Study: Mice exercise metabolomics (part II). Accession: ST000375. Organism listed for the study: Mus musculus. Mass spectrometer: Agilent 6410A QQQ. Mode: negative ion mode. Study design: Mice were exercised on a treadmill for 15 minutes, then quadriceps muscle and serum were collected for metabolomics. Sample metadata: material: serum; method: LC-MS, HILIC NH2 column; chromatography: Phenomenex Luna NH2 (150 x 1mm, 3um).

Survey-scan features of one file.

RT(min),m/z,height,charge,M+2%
26.29,966.000,5.3e3,-,-
26.32,288.912,5.4e3,-,-
26.32,312.910,4.7e3,-,-
26.32,292.896,2.7e3,-,-
26.34,172.961,2.0e4,-,-
26.34,233.928,3.3e3,-,-
26.36,255.236,2.5e3,-,-
26.37,234.926,2.9e3,-,-
26.41,232.928,1.9e4,-,-
26.41,175.047,1.1e4,-,-
26.41,330.922,3.1e3,1,-
26.41,173.961,2.5e3,-,-
26.42,154.950,1.1e4,-,-
26.42,207.074,5.8e3,1,13
26.46,314.910,2.5e3,-,-
26.47,286.921,1.0e4,-,-
26.47,312.915,4.1e3,-,-
26.51,330.928,2.8e3,-,-
26.54,210.941,6.4e3,1,-
26.57,330.923,2.7e3,-,-
26.59,208.942,1.4e4,-,-
26.59,258.927,6.1e3,-,-
26.66,312.912,2.7e3,-,-
26.67,232.930,1.5e4,-,-
26.67,208.939,1.4e4,-,-
26.69,249.045,2.5e3,-,-
26.71,154.951,1.2e4,-,-
26.71,197.815,2.5e3,-,-
26.74,288.915,4.1e3,-,-
26.76,336.904,2.6e3,-,-
26.82,174.962,2.5e3,-,-
26.84,172.962,2.2e4,-,-
26.84,487.288,3.2e3,-,-
26.84,255.238,3.2e3,1,-
26.87,235.187,2.6e3,-,-
26.87,433.300,2.3e3,1,-
26.92,136.946,2.9e3,-,-
26.92,195.821,2.7e3,-,-
26.94,172.965,1.9e4,-,-
26.96,249.040,3.2e3,-,-
26.96,197.816,2.5e3,-,-
27.04,265.155,4.6e3,-,-
27.06,248.980,2.0e4,-,-
27.06,1086.394,2.2e3,-,-
27.07,1157.606,1.1e4,-,-
27.07,1085.206,1.1e4,-,-
27.09,1078.569,3.1e3,-,-
27.11,1157.660,1.2e4,-,-
27.11,1077.212,1.1e4,-,-
27.11,283.273,3.0e3,-,-
27.12,207.077,1.1e4,-,-
27.12,255.240,6.0e3,-,-
27.14,175.050,1.7e4,1,-
27.14,1140.533,4.3e3,-,-
27.14,249.038,3.9e3,-,-
27.14,136.943,2.6e3,-,-
27.19,157.130,2.4e3,-,-
27.39,336.906,2.4e3,-,-
27.39,209.941,2.3e3,-,-
27.44,232.929,1.7e4,-,-
27.46,210.938,7.3e3,-,-
27.46,233.929,3.0e3,-,-
27.46,265.157,2.5e3,-,-
27.47,247.047,7.3e3,-,-
27.56,234.929,2.9e3,-,-
27.59,288.914,5.4e3,-,-
27.61,232.930,1.7e4,-,-
27.67,210.936,7.2e3,-,-
27.67,233.930,3.2e3,-,-
27.72,286.917,1.1e4,-,-
27.72,312.913,2.5e3,-,-
27.74,154.954,5.6e3,-,-
27.74,255.240,4.6e3,1,-
27.74,234.931,2.7e3,-,-
27.76,336.902,2.9e3,-,-
27.79,207.077,9.0e3,-,-
27.81,255.237,5.0e3,-,-
27.81,258.926,3.5e3,-,-
27.82,119.032,2.2e3,-,-
27.86,233.931,2.8e3,-,-
27.92,136.940,2.3e3,-,-
27.94,207.074,9.9e3,-,-
27.96,283.270,2.5e3,-,-
27.97,157.128,2.3e3,-,-
28.02,234.926,2.8e3,-,-
28.09,175.047,1.6e4,-,-
28.14,312.911,2.2e3,-,-
28.16,232.928,1.5e4,-,-
28.17,247.046,7.5e3,-,-
28.17,258.926,3.7e3,-,-
28.17,265.151,2.4e3,-,-
28.22,207.073,1.0e4,-,-
28.22,336.903,2.5e3,-,-
28.27,234.930,2.4e3,-,-
28.29,208.944,1.5e4,-,-
28.29,286.920,9.4e3,-,-
28.32,175.053,1.7e4,-,-
28.32,233.931,2.9e3,-,-
28.32,312.917,2.4e3,-,-
28.37,207.078,1.1e4,-,-
28.41,288.919,5.1e3,-,-
28.41,336.904,2.5e3,-,-
28.42,258.930,3.4e3,-,-
28.44,255.241,5.2e3,-,-
28.44,261.066,2.2e3,-,-
28.51,176.051,2.2e3,-,-
28.52,232.929,1.5e4,-,-
28.52,210.938,6.1e3,-,-
28.52,312.912,2.3e3,-,-
28.54,286.916,8.9e3,-,-
28.54,154.952,4.9e3,-,-
28.62,288.914,4.5e3,-,-
28.62,194.911,2.9e3,-,-
28.64,194.909,2.7e3,-,-
28.64,233.927,2.5e3,-,-
28.69,157.126,2.6e3,-,-
28.72,249.042,3.3e3,-,-
28.74,312.911,2.5e3,-,-
28.79,258.925,3.6e3,-,-
28.79,285.104,2.5e3,-,-
28.81,176.048,2.4e3,-,-
28.81,234.926,2.2e3,-,-
28.89,247.046,7.9e3,-,-
28.89,157.128,2.7e3,-,-
28.91,249.042,3.3e3,-,-
28.92,207.074,1.1e4,-,-
28.96,283.269,3.1e3,-,-
28.97,175.048,1.7e4,-,-
28.97,233.931,2.4e3,-,-
28.99,261.062,2.2e3,-,-
29.01,258.928,3.5e3,-,-
29.01,265.155,2.7e3,-,-
29.06,248.980,4.2e3,-,-
29.06,285.107,2.6e3,-,-
29.09,210.935,6.1e3,-,-
29.09,176.048,2.2e3,-,-
29.11,248.975,4.7e3,-,-
29.11,154.951,4.5e3,-,-
29.12,265.152,3.1e3,-,-
29.17,208.938,1.3e4,-,-
29.17,258.922,3.2e3,-,-
29.19,286.919,7.9e3,-,-
29.19,194.911,2.5e3,-,-
29.21,265.155,2.9e3,-,-
29.24,286.915,8.4e3,-,-
29.26,247.045,7.9e3,1,45
29.37,248.979,5.1e3,-,-
29.37,288.916,4.0e3,-,-
29.42,207.073,1.1e4,-,-
29.44,258.926,3.3e3,-,-
29.44,261.059,2.5e3,-,-
29.51,176.049,2.6e3,-,-
29.52,208.938,1.3e4,-,-
29.52,233.928,2.2e3,-,-
29.62,194.909,2.6e3,-,-
29.69,255.237,6.1e3,-,-
29.71,248.976,5.8e3,-,-
29.72,154.949,3.7e3,-,-
29.72,157.127,2.5e3,-,-
29.82,249.040,3.8e3,-,-
29.87,283.268,3.1e3,-,-
29.91,981.019,1.0e4,-,-
29.91,957.970,9.5e3,1,-
29.96,175.047,1.8e4,-,-
29.96,247.045,8.8e3,-,-
29.97,258.924,3.0e3,-,-
29.97,285.104,2.7e3,1,-
30.02,996.012,4.8e3,-,-
30.04,172.962,7.9e3,-,-
30.06,176.049,2.2e3,-,-
30.09,261.061,2.4e3,-,-
30.14,255.235,6.4e3,-,-
30.16,980.016,5.0e4,-,-
30.16,955.973,2.9e4,1,-
30.16,982.014,2.9e3,-,-
30.34,247.044,8.6e3,-,-
30.37,208.938,1.2e4,-,-
30.37,286.915,7.4e3,1,-
30.44,283.268,2.9e3,1,-
30.46,285.103,2.8e3,-,-
30.51,288.912,3.6e3,-,-
30.61,232.927,1.1e4,-,-
30.61,258.924,3.2e3,1,-
30.62,172.963,6.6e3,-,-
30.62,288.915,3.3e3,-,-
30.74,172.960,6.7e3,-,-
30.92,283.267,3.1e3,-,-
31.01,175.046,1.7e4,-,-
31.01,249.037,4.1e3,1,-
31.07,197.810,2.2e3,-,-
31.24,210.934,5.7e3,-,-
31.59,288.914,3.1e3,-,-
31.61,232.930,9.4e3,-,-
31.61,176.051,2.5e3,-,-
31.61,157.128,2.2e3,-,-
31.64,208.940,1.1e4,-,-
31.64,247.044,9.8e3,-,-
31.72,283.264,3.0e3,-,-
31.72,261.057,2.5e3,-,-
31.74,255.233,5.6e3,-,-
31.87,312.910,2.3e3,1,-
31.92,176.048,2.7e3,-,-
32.06,154.949,3.2e3,-,-
32.06,258.924,2.7e3,-,-
32.19,157.126,2.5e3,-,-
32.42,210.934,5.4e3,-,-
32.89,208.940,1.1e4,-,-
32.91,261.059,3.3e3,-,-
32.94,249.042,4.3e3,-,-
32.96,249.039,5.1e3,-,-
32.97,154.952,2.9e3,-,-
33.01,175.048,1.5e4,-,-
33.01,207.075,1.1e4,-,-
33.02,248.978,6.8e3,-,-
33.02,286.917,5.6e3,-,-
33.61,247.044,1.1e4,-,-
33.72,176.047,2.2e3,-,-
33.79,261.059,3.1e3,1,-
33.99,175.048,1.6e4,-,-
34.01,157.128,2.3e3,-,-
